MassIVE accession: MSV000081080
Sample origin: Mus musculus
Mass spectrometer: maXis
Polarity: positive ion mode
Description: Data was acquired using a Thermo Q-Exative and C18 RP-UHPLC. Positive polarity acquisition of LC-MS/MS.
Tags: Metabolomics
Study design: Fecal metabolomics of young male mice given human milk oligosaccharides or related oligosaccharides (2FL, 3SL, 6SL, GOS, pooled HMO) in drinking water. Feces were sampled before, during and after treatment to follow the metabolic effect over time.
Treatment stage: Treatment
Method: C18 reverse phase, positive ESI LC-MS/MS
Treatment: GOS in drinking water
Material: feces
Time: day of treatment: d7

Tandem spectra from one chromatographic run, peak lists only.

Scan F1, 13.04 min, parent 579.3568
strong (>30%): 579.3579
medium (5-30%): 327.2280 576.4213 343.2321 507.2344 411.1970 409.2417 408.1888 175.0023 308.1570 315.1408 374.2665 445.1916 484.0446 551.3371 223.0316 293.0817 363.1016 255.0550 180.9028 191.0631 202.0461 288.0057 328.2256 311.1190 423.2544 315.1912 397.1588 132.9891 373.2364 443.3145 299.2025 216.8697 261.0374 329.2457 440.0639

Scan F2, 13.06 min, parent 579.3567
strong (>30%): 579.3558
medium (5-30%): 328.2345 255.0639 327.2295 411.1756 140.0403 90.9774 170.0549 413.1962 247.0930 567.3834 337.1014 132.9821 160.9906 443.1551 445.2668 343.2268 354.0855 311.2460 281.0508 325.2142 429.4565 577.3807 285.1516 344.2196 397.2338 531.2838 255.0147 299.1880 381.1511 232.9940 300.0173 346.2106 412.1825 155.0308 217.9218

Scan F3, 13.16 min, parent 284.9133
strong (>30%): 192.8762 210.8869 235.8948 228.8978 220.8716 115.9667 215.8911
medium (5-30%): 238.8836 233.9039 256.8922 234.9015 202.8661 74.9380 194.8745 248.9003 217.8867 211.8875 117.9609 174.8596 222.8636 230.8785 252.9081 148.9651 232.8671 245.8852 145.0651 189.0050 262.9004 98.9635 240.8792 76.9326 193.8757 174.9971 161.9860 243.8908 218.8944

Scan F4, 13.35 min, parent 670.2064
strong (>30%): 670.2075 667.4129
medium (5-30%): 437.1993 352.2214 168.0097 620.4301 409.2738 504.8328 468.3090 342.2419 424.2978 574.3944 109.0284 272.8432 498.9984 504.3282 554.3752 570.3897 158.9771 666.7095 495.8371 591.3846 99.0822 147.1002 264.0879 364.2350 406.2510 556.3945 369.2069 429.2878 667.2281 112.0422 401.1383 156.0251 267.0619 327.9699

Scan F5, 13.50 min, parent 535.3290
strong (>30%): 535.3289
medium (5-30%): 163.0022 210.9934 325.2216 301.2152 147.0038 202.8664 449.2191 204.0630 401.2659 527.6919 329.1303 90.9772 373.2518 428.8185 328.8743 496.5989 155.0298 346.2329 149.9981 177.0226 301.1031 162.9642 283.0830 193.1876 332.0291 467.8465 473.3752 184.8871 430.1121 230.0872 261.1434 279.0326 354.0633 369.2071 405.2260

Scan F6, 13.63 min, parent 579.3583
strong (>30%): 579.3530
medium (5-30%): 327.2247 443.1668 343.2201 192.9993 316.2050 146.9095 273.1907 287.1486 359.1642 276.0932 293.2103 219.1734 262.2297 341.2121 296.0904 345.2450 259.1803 251.0106 189.0482 271.1573 315.1858 301.1851 377.1478 111.0551 178.8998 336.1342 371.2065 216.8194 324.9519 423.4128 472.2501 164.1230 184.8866 373.2369 424.9933

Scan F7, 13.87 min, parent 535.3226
strong (>30%): 535.3219
medium (5-30%): 490.3039 449.2122 362.1428 353.1725 447.2501 233.0784 190.9012 231.0984 207.0187 129.9693 184.8916 234.9585 162.9950 301.1508 158.9638 335.0744 490.8542 369.1677 396.9831 399.1765 480.1097 491.6959 246.0409 80.9479 204.9814 219.1710 397.9858 189.0189 217.0454 232.9091 232.9334 183.0618 358.9795 381.7993 356.2689

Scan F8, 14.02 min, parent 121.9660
strong (>30%): 83.0577 107.0575 109.0538 106.0608
